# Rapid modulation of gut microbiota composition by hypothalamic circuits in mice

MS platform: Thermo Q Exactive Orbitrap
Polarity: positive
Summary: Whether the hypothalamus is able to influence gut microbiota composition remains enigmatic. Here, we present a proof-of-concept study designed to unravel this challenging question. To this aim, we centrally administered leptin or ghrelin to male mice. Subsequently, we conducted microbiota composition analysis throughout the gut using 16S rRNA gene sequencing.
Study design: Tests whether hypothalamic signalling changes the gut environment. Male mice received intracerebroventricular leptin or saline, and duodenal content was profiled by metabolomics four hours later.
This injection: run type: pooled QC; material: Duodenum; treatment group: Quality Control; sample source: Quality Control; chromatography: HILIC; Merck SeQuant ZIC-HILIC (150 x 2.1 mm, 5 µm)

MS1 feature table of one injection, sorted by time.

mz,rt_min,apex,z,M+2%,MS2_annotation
177.066,1.85,2.7e6,1,-,
203.103,1.90,1.6e7,1,-,
132.102,1.90,3.8e6,-,-,
90.055,1.90,3.6e6,1,-,
373.208,1.90,3.2e6,1,-,C16H29N4O6+
190.090,1.90,2.5e6,1,-,C8H16NO2S+
118.086,1.90,2.4e6,-,-,
330.202,1.90,2.3e6,1,-,
291.155,1.90,2.1e6,-,-,C12H23N2O6+
300.191,1.96,2.4e6,1,-,
183.076,2.01,4.8e6,1,-,
429.270,2.01,2.8e6,1,-,
156.102,2.01,2.7e6,-,-,C8H14NO2+
249.090,2.07,4.4e6,1,-,C9H17N2O4S+
534.259,2.12,2.7e6,1,-,C22H40N5O8S+
474.238,2.23,3.4e6,1,-,
274.139,2.23,2.5e6,-,-,
231.134,2.34,4.3e6,1,-,
456.281,2.34,3.1e6,1,-,
151.061,2.39,2.2e6,-,-,C6H7N4O+
86.060,2.45,4.8e6,1,-,
345.177,2.56,1.4e7,1,4,C14H25N4O6+
362.203,2.56,2.8e6,1,-,
170.081,2.61,5.1e6,1,-,C8H12NO3+
114.066,2.61,5.1e6,-,-,
132.102,2.61,2.8e6,-,-,C6H14NO2+
403.218,2.61,2.8e6,1,-,
81.045,2.72,1.3e7,-,-,
95.060,2.72,6.1e6,-,-,C5H7N2+
483.343,2.72,4.2e6,1,5,
151.061,2.72,2.7e6,-,-,C6H7N4O+
466.316,2.72,2.3e6,1,-,
498.288,2.72,2.0e6,1,-,C26H44NO6S+
83.060,2.77,6.9e7,-,-,
150.058,2.77,6.5e6,-,-,
515.315,2.77,6.5e6,1,2,
331.205,2.77,3.4e6,1,4,
162.058,2.88,1.3e8,1,5,C6H12NO2S+
166.065,2.88,9.2e6,1,4,
217.118,2.88,4.5e6,1,-,
330.202,2.88,2.6e6,-,-,
500.249,2.93,2.1e6,1,-,C24H38NO10+
326.378,3.04,4.2e6,1,-,
332.331,3.10,1.7e8,1,3,C23H42N [M]+
83.060,3.10,9.0e7,1,-,
84.064,3.10,4.4e6,-,-,
360.362,3.10,2.0e6,-,-,Cetalkonium; C25H46N [M]+
304.300,3.15,6.1e8,1,2,C21H38N [M]+
531.309,3.20,1.1e7,1,3,C26H47N2O7S+
61.040,3.20,5.9e6,-,-,
121.072,3.31,4.8e7,-,-,
62.037,3.31,3.3e6,-,-,
61.042,3.31,3.2e6,-,-,
61.040,3.36,3.5e8,1,-,
102.066,3.36,4.4e7,1,-,C3H8N3O+
284.331,3.36,9.0e6,1,-,C19H42N+
238.099,3.36,7.6e6,1,34,Ketamine; C13H16ClNO [M+H]+
123.055,3.36,3.4e6,-,-,Nicotinamide; C6H6N2O [M+H]+
114.066,3.42,4.2e6,-,-,C4H8N3O+
151.061,3.42,2.8e6,-,-,C6H7N4O+
132.102,3.42,2.2e6,-,-,
325.227,3.47,3.3e6,1,-,Denatonium; C21H29N2O [M]+
242.284,3.47,2.3e6,1,-,C16H36N+
83.060,3.53,4.8e7,-,-,
214.253,3.64,7.3e6,1,-,
148.043,3.69,3.6e7,1,4,C5H10NO2S+
81.045,3.69,1.4e7,1,1,
133.061,3.69,3.3e6,-,-,
144.982,3.69,3.2e6,1,41,
228.268,3.69,2.7e6,1,-,
230.248,3.69,2.6e6,-,-,
152.050,3.69,2.6e6,-,-,
149.046,3.69,2.1e6,1,-,
428.388,3.69,2.1e6,1,-,
83.060,3.80,6.6e7,1,-,
200.237,3.80,4.1e6,1,-,
130.159,3.86,5.7e6,1,-,
430.404,3.86,2.2e6,1,-,C29H52NO+
238.099,3.91,3.1e6,1,31,C13H17ClNO+
518.334,3.96,4.7e6,-,-,
175.126,3.96,2.1e6,-,-,C8H19N2S+
61.040,4.02,3.9e6,-,-,
190.159,4.07,4.0e6,-,-,C13H20N+
517.330,4.13,1.6e7,-,-,
81.045,4.13,1.3e7,-,-,C4H5N2+
500.304,4.13,6.1e6,1,3,
84.064,4.13,3.3e6,-,-,
531.310,4.29,1.3e7,1,3,C26H47N2O7S+
178.134,4.29,2.9e6,-,-,C10H16N3+
268.104,4.40,9.7e6,1,1,Adenosine; C10H13N5O4 [M+H]+
83.060,4.51,7.1e7,-,-,
137.040,4.51,4.0e6,1,9,
151.061,4.51,2.4e6,-,-,C6H7N4O+
137.046,4.56,5.0e8,1,2,
273.084,4.56,3.6e7,1,1,C10H9N8O2+
138.043,4.56,7.2e6,1,-,
344.315,4.56,5.2e6,1,3,
178.072,4.56,2.0e6,1,-,C7H8N5O+
83.060,4.61,7.4e7,-,-,
123.055,4.61,2.3e6,-,-,
81.045,4.67,1.5e7,1,-,
95.060,4.67,6.8e6,-,-,C5H7N2+
114.066,4.67,5.0e6,-,-,C4H8N3O+
136.062,4.72,7.9e6,1,-,
151.061,4.72,2.6e6,-,-,C6H7N4O+
144.982,4.72,2.4e6,-,-,
132.102,4.72,2.2e6,-,-,C6H14NO2+
189.087,4.83,6.9e6,1,1,
83.060,4.94,6.4e7,-,-,
226.143,4.94,6.9e6,1,-,
206.084,4.94,3.0e6,1,4,C8H16NO3S+
180.102,4.94,2.1e6,1,-,C10H14NO2+
148.043,5.00,1.5e7,-,-,C5H10NO2S+
81.045,5.00,1.5e7,-,-,
377.145,5.00,9.3e6,1,2,
456.405,5.05,2.4e6,-,-,
448.342,5.11,1.3e7,1,-,CAR 20:4; C27H45NO4 [M+H]+
454.389,5.11,1.0e7,1,-,C27H52NO4+
426.357,5.16,6.6e7,1,-,C25H48NO4+
428.373,5.16,3.9e7,1,4,
153.041,5.16,3.0e7,1,-,C5H5N4O2+
452.373,5.16,6.2e6,1,-,C27H50NO4+
194.067,5.16,3.6e6,1,-,
424.342,5.21,7.1e7,1,-,C25H46NO4+
414.357,5.21,2.3e6,-,-,
400.342,5.27,1.1e8,1,4,C23H46NO4+
83.060,5.27,9.5e7,-,-,
398.326,5.27,2.6e7,1,-,CAR 16:1; C23H43NO4 [M+H]+
382.295,5.27,2.2e7,1,-,C22H40NO4+
396.310,5.27,1.8e7,1,-,C23H42NO4+
422.326,5.27,8.1e6,1,-,C25H44NO4+
386.326,5.27,5.9e6,1,-,CAR 15:0; C22H43NO4 [M+H]+
394.295,5.27,5.7e6,1,-,C23H40NO4+
372.310,5.32,4.4e7,1,-,
370.295,5.32,2.6e7,1,-,CAR 14:1; C21H39NO4 [M+H]+
368.279,5.32,1.7e7,1,-,CAR 14:2; C21H37NO4 [M+H]+
132.102,5.38,3.3e6,-,-,C6H14NO2+
344.279,5.43,1.6e7,1,-,
342.263,5.43,5.8e6,1,-,C19H36NO4+
182.154,5.54,6.7e6,1,-,C11H20NO+
316.248,5.54,5.0e6,1,-,CAR 10:0; C17H33NO4 [M+H]+
146.117,5.60,6.7e7,1,-,C7H16NO2+
314.232,5.60,3.5e6,1,-,CAR 10:1; C17H31NO4 [M+H]+
83.060,5.65,7.7e7,-,-,
150.091,5.65,3.8e6,1,-,
533.325,5.70,2.4e7,1,4,
516.299,5.70,3.3e6,1,-,
88.112,5.92,9.4e6,-,-,C5H14N+
88.112,5.97,5.4e7,1,-,C5H14N+
128.107,5.97,3.8e6,1,-,C7H14NO+
531.310,6.08,3.3e7,1,-,
514.283,6.08,5.8e6,1,-,
300.289,6.19,9.4e6,1,-,
114.066,6.19,3.5e6,-,-,
151.061,6.19,2.7e6,-,-,C6H7N4O+
156.138,6.24,1.5e7,1,-,
130.086,6.24,1.1e7,1,-,C6H12NO2+
132.102,6.24,2.5e6,-,-,C6H14NO2+
144.982,6.24,2.2e6,1,45,
480.277,6.35,2.2e6,1,4,
122.096,6.41,3.0e7,1,-,C8H12N+
105.070,6.41,3.5e6,-,-,
217.155,6.41,2.7e6,1,-,C10H21N2O3+
114.066,6.41,2.6e6,-,-,
428.300,6.41,2.1e6,-,-,CAR 16:2;O2; C23H41NO6 [M+H]+
260.185,6.47,8.8e6,-,-,
84.064,6.52,7.1e6,-,-,
748.527,6.52,2.6e6,1,27,
84.081,6.57,3.7e6,-,-,
792.553,6.57,2.5e6,1,18,PE 40:6; C45H78NO8P [M+H]+
724.527,6.57,2.0e6,1,17,
768.553,6.63,1.1e7,1,12,
246.170,6.69,4.6e6,1,-,
740.522,6.69,3.9e6,1,-,PE 36:4; C41H74NO8P [M+H]+
742.537,6.74,3.5e6,1,-,
61.040,6.74,2.9e6,-,-,
744.553,6.80,1.1e7,1,13,C41H79NO8P+
716.522,6.80,6.2e6,1,11,PE 34:2; C39H74NO8P [M+H]+
83.060,6.85,1.6e8,1,-,
142.123,6.85,2.8e6,1,-,
344.254,6.85,2.6e6,1,-,
533.326,6.90,6.0e7,1,4,
516.299,6.90,1.2e7,1,3,
116.107,6.90,6.2e6,1,-,C6H14NO+
232.154,7.01,2.2e7,1,-,CAR 4:0; C11H21NO4 [M+H]+
245.186,7.01,5.0e6,1,-,
498.288,7.06,2.9e6,1,3,C26H44NO6S+
83.060,7.12,1.6e8,-,-,
61.040,7.12,6.7e6,1,-,
84.081,7.17,4.4e6,1,-,C5H10N+
114.091,7.23,5.0e6,1,-,
330.238,7.23,3.8e6,1,-,
102.066,7.23,3.3e6,1,-,C3H8N3O+
100.076,7.23,2.1e6,-,-,
265.154,7.28,2.9e6,-,-,
218.139,7.34,1.2e8,1,1,
106.068,7.34,1.5e7,-,-,C4H12NS+
318.191,7.34,4.9e6,1,-,CAR 8:1;O2; C15H27NO6 [M+H]+
328.223,7.34,3.8e6,1,-,
137.046,7.39,1.3e8,1,-,
